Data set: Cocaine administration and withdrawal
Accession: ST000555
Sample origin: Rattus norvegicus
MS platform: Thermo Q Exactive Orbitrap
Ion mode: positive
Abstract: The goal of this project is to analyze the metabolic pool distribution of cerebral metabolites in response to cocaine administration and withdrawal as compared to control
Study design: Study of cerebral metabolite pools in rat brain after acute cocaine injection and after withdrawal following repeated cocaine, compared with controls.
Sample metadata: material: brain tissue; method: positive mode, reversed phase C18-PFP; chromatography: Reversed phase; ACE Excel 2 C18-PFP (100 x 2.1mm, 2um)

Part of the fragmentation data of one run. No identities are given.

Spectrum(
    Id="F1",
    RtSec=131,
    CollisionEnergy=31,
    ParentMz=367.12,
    productMz=np.array([349.11, 229.20, 331.10, 271.18]),
    abundance=np.array([100, 13, 11, 4])
)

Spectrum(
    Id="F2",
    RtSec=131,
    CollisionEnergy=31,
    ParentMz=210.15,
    productMz=np.array([192.16, 193.12, 191.20]),
    abundance=np.array([100, 33, 21])
)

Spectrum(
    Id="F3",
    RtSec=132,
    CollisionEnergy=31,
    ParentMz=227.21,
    productMz=np.array([209.17, 100.16, 210.19, 117.17]),
    abundance=np.array([100, 6, 2, 2])
)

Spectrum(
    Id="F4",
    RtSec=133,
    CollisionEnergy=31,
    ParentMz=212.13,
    productMz=np.array([193.13, 194.14, 192.21, 195.17]),
    abundance=np.array([100, 61, 28, 8])
)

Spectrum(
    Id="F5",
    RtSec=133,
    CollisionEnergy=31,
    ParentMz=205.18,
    productMz=np.array([188.10]),
    abundance=np.array([100])
)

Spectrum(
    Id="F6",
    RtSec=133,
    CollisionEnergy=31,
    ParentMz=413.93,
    productMz=np.array([205.10, 210.15, 188.12, 209.18, 192.13, 191.18, 193.19, 146.12, 206.12]),
    abundance=np.array([100, 83, 37, 27, 16, 8, 7, 3, 2])
)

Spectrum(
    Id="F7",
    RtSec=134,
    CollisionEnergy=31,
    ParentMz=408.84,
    productMz=np.array([205.09, 188.11, 146.19]),
    abundance=np.array([100, 27, 2])
)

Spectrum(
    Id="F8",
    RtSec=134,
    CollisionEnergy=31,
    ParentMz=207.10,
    productMz=np.array([189.03, 190.06]),
    abundance=np.array([100, 12])
)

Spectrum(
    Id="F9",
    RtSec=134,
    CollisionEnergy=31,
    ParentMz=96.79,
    productMz=np.array([68.17, 78.62, 69.29]),
    abundance=np.array([100, 50, 46])
)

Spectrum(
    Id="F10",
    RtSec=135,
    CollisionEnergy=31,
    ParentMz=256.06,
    productMz=np.array([239.16]),
    abundance=np.array([100])
)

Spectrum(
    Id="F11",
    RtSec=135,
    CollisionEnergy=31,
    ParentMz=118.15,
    productMz=np.array([72.11, 100.06]),
    abundance=np.array([100, 2])
)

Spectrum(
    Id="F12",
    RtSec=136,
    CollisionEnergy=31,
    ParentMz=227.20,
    productMz=np.array([209.15, 100.16]),
    abundance=np.array([100, 6])
)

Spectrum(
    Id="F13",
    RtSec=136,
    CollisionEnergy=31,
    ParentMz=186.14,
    productMz=np.array([167.06, 169.03, 110.06, 168.20, 169.99, 123.12, 156.98, 139.18, 140.18, 151.15, 149.19, 141.04, 111.12, 126.15, 143.06, 158.11, 125.22, 129.14, 153.09, 95.07, 138.15, 159.18, 150.36, 120.06, 127.21, 155.10, 142.06, 154.03, 107.12, 97.26, 76.12, 104.02, 144.11]),
    abundance=np.array([100, 89, 66, 42, 23, 21, 20, 16, 13, 13, 9, 8, 7, 7, 7, 6, 6, 5, 5, 5, 5, 4, 4, 3, 3, 3, 3, 3, 3, 3, 2, 2, 2])
)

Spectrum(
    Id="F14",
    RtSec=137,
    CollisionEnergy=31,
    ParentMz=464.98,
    productMz=np.array([444.23, 452.89, 189.10, 438.35, 446.31, 409.22, 395.36, 161.14, 317.23, 396.04, 447.28, 286.04, 457.12, 402.03, 304.21, 400.29, 409.96]),
    abundance=np.array([100, 29, 10, 9, 6, 6, 5, 5, 4, 4, 3, 3, 3, 3, 2, 2, 2])
)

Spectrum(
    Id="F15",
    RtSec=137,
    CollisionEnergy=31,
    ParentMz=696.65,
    productMz=np.array([687.57, 545.02, 631.06, 678.66, 640.04, 622.11, 674.32, 602.63, 536.08, 665.59, 446.33, 317.28, 575.34, 675.19, 679.46, 545.90, 669.83, 671.38, 593.71, 572.29, 613.12, 645.96, 554.21, 557.36, 428.34, 688.44, 426.27, 631.96, 537.06, 543.31, 590.32, 576.29, 315.24, 528.00, 670.67, 672.35]),
    abundance=np.array([100, 92, 59, 43, 42, 33, 33, 32, 23, 17, 14, 14, 13, 13, 13, 12, 12, 11, 10, 10, 9, 9, 8, 8, 7, 7, 7, 6, 6, 5, 5, 5, 5, 5, 5, 5])
)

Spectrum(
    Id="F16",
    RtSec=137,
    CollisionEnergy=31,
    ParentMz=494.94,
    productMz=np.array([480.23, 403.90, 481.27, 452.43, 240.78, 338.89, 478.97, 430.99, 482.31, 443.43, 438.35, 394.69, 215.14, 197.06, 169.13, 395.45, 386.09, 473.25, 411.17]),
    abundance=np.array([100, 35, 23, 21, 21, 15, 11, 8, 4, 4, 4, 4, 4, 4, 3, 3, 3, 2, 2])
)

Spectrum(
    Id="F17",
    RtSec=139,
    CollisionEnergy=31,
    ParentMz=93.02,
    productMz=np.array([75.00, 57.19, 77.05, 93.37, 91.10]),
    abundance=np.array([100, 16, 6, 4, 3])
)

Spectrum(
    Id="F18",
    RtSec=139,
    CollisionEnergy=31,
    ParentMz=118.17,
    productMz=np.array([72.13]),
    abundance=np.array([100])
)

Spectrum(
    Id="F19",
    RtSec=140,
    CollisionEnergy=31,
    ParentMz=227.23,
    productMz=np.array([209.18, 100.16, 210.20]),
    abundance=np.array([100, 4, 2])
)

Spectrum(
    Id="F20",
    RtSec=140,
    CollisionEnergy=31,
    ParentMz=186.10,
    productMz=np.array([167.05, 169.04, 110.16, 168.20, 170.01, 123.19, 157.12, 139.18, 151.14, 140.09, 153.08, 149.18, 111.09, 141.07, 126.11, 138.22, 158.19, 154.03, 171.18, 143.11, 125.11, 120.05, 95.13, 129.14, 104.06, 142.28, 107.18, 97.10, 127.13, 150.22, 109.08, 156.41, 159.13, 144.07, 85.07]),
    abundance=np.array([100, 93, 56, 46, 31, 23, 20, 16, 14, 11, 8, 7, 7, 7, 7, 6, 6, 6, 6, 6, 5, 5, 4, 4, 4, 3, 3, 3, 3, 3, 2, 2, 2, 2, 2])
)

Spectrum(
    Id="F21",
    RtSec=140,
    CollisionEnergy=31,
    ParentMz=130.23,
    productMz=np.array([74.15, 130.15, 57.21, 112.14, 84.19, 75.18]),
    abundance=np.array([100, 60, 17, 4, 4, 3])
)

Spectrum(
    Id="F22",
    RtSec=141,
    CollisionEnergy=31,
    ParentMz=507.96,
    productMz=np.array([495.79, 484.56, 464.83, 415.35, 225.13, 450.85, 489.74, 446.32, 465.84, 317.27, 288.49, 401.92, 490.45, 485.53, 441.90, 208.15, 466.60, 447.28, 455.79, 431.17, 495.18, 406.24, 337.90, 497.00, 428.24]),
    abundance=np.array([100, 51, 47, 19, 16, 15, 13, 12, 10, 6, 6, 6, 5, 5, 4, 4, 4, 4, 4, 4, 3, 3, 3, 3, 2])
)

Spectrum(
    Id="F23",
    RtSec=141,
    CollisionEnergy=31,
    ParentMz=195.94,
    productMz=np.array([163.90, 153.08, 152.12, 178.03, 177.04, 151.02, 154.13, 167.13, 179.13, 89.15, 133.09]),
    abundance=np.array([100, 33, 8, 7, 6, 5, 5, 3, 2, 2, 2])
)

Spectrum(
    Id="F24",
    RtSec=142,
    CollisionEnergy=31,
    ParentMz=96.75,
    productMz=np.array([79.14, 69.17, 55.09, 68.31, 67.16, 97.08, 70.29]),
    abundance=np.array([100, 70, 35, 8, 6, 6, 3])
)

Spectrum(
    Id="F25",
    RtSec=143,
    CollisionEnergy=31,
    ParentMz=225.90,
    productMz=np.array([209.06, 207.10, 208.06, 197.12, 182.06, 181.03, 165.10, 166.10, 105.12, 169.22, 179.07, 183.06, 147.11, 193.01, 180.06, 133.20, 198.11, 194.16, 100.14, 196.41, 210.26, 190.03, 167.17, 189.06, 195.17, 161.22, 122.09, 121.09, 155.01, 184.10, 178.28, 205.13, 154.04, 174.11, 96.23, 134.23]),
    abundance=np.array([100, 86, 86, 51, 41, 32, 31, 30, 25, 24, 24, 23, 20, 20, 19, 19, 13, 12, 10, 9, 9, 9, 8, 7, 7, 7, 6, 5, 5, 5, 5, 5, 4, 4, 4, 4])
)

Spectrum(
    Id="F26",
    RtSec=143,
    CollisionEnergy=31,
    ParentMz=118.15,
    productMz=np.array([72.11, 100.09]),
    abundance=np.array([100, 2])
)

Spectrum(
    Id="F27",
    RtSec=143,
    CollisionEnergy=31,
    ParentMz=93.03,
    productMz=np.array([75.14, 57.22, 77.01]),
    abundance=np.array([100, 16, 5])
)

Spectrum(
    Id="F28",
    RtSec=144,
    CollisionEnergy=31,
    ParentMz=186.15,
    productMz=np.array([169.07, 167.09, 168.30, 110.06, 123.14, 157.13, 170.00, 139.09, 151.14, 140.09, 143.08, 149.08, 126.15, 158.16, 141.06, 111.09, 138.08, 153.04, 85.14, 127.19, 125.11, 150.25, 129.10, 154.05, 120.06, 144.10, 142.07, 104.16, 128.12, 95.11, 156.22, 116.22, 155.08, 83.17, 159.06, 99.19]),
    abundance=np.array([100, 69, 57, 54, 24, 20, 20, 15, 12, 11, 9, 9, 8, 8, 7, 7, 7, 6, 5, 4, 4, 4, 4, 3, 3, 3, 3, 3, 3, 3, 3, 2, 2, 2, 2, 2])
)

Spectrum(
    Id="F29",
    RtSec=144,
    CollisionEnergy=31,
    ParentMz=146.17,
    productMz=np.array([127.04, 85.10, 128.07, 99.07, 86.11, 129.13, 100.06, 103.14, 118.18, 146.12, 114.12, 101.12]),
    abundance=np.array([100, 96, 21, 18, 16, 12, 9, 5, 4, 4, 3, 2])
)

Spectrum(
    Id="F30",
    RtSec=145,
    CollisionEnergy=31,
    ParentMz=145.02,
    productMz=np.array([127.06, 85.10, 99.07, 86.17, 126.01, 103.08, 98.09, 116.20, 101.02]),
    abundance=np.array([100, 91, 17, 7, 5, 5, 4, 2, 2])
)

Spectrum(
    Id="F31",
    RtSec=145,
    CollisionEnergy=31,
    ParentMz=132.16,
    productMz=np.array([86.13, 114.10, 113.03]),
    abundance=np.array([100, 2, 2])
)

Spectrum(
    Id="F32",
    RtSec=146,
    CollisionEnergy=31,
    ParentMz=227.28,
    productMz=np.array([209.24, 100.16, 210.19]),
    abundance=np.array([100, 4, 4])
)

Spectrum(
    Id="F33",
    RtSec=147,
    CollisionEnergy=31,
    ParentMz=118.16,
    productMz=np.array([72.12]),
    abundance=np.array([100])
)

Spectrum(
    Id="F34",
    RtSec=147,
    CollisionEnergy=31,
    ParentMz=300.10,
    productMz=np.array([283.17]),
    abundance=np.array([100])
)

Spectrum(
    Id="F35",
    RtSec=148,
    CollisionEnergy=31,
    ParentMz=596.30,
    productMz=np.array([460.64, 501.98, 487.99, 526.00, 452.42, 493.06, 502.94, 488.95, 403.95, 583.22, 479.17, 443.85, 542.61, 453.38, 459.87, 341.36, 584.40, 528.17]),
    abundance=np.array([100, 88, 47, 22, 16, 13, 9, 6, 5, 4, 4, 4, 3, 3, 2, 2, 2, 2])
)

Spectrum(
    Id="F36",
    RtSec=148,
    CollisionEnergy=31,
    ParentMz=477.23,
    productMz=np.array([460.66, 394.74, 341.43, 403.85, 452.26, 380.92, 462.09, 468.10, 438.42, 215.08, 395.46, 169.12, 386.08, 453.05, 443.63, 402.93, 464.38, 434.22, 330.99, 187.13, 448.24, 345.30, 372.14, 459.25, 460.05, 463.28, 372.85, 325.73, 444.34, 343.32, 197.19, 250.23, 430.83, 466.48, 405.03, 249.17]),
    abundance=np.array([100, 25, 24, 23, 22, 19, 19, 15, 14, 12, 12, 10, 10, 9, 6, 6, 5, 5, 5, 4, 4, 4, 3, 3, 3, 3, 3, 3, 3, 3, 3, 3, 3, 2, 2, 2])
)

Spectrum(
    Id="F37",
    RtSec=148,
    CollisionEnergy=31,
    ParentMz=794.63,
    productMz=np.array([690.21, 717.53, 782.12, 722.99, 681.41, 779.69, 782.98, 691.19, 778.95, 732.59, 710.77, 537.28, 716.73, 594.37, 723.87, 661.21, 711.58, 757.50, 682.30, 592.27, 774.12, 661.86, 733.48, 485.31, 575.18, 576.41, 773.20, 386.22, 680.55, 509.36, 780.69, 761.24, 527.89, 762.50, 698.27, 595.39]),
    abundance=np.array([100, 58, 48, 39, 25, 20, 17, 15, 12, 12, 12, 12, 12, 11, 10, 9, 9, 9, 8, 7, 6, 6, 6, 6, 5, 5, 5, 5, 5, 5, 5, 5, 5, 5, 4, 4])
)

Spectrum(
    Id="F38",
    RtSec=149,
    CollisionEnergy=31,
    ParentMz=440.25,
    productMz=np.array([223.13, 152.10, 224.23, 135.20, 153.21, 194.15, 267.19]),
    abundance=np.array([100, 33, 9, 4, 3, 3, 2])
)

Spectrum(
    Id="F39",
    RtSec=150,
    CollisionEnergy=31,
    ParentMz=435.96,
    productMz=np.array([423.83, 342.94, 421.26, 356.90, 417.96, 203.04, 351.93, 365.88, 421.90, 157.13, 317.29, 412.43, 288.32, 409.62, 428.37, 403.44, 362.44, 408.80, 175.08, 407.11]),
    abundance=np.array([100, 21, 14, 14, 13, 12, 11, 7, 6, 5, 5, 4, 4, 4, 4, 3, 3, 3, 3, 2])
)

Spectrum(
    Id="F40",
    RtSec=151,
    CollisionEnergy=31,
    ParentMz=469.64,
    productMz=np.array([448.87, 457.61, 189.15, 402.38, 442.92, 446.30, 161.21, 407.49, 416.37, 286.13, 317.31, 400.74, 359.92, 345.04]),
    abundance=np.array([100, 31, 10, 9, 6, 6, 4, 4, 4, 4, 3, 3, 2, 2])
)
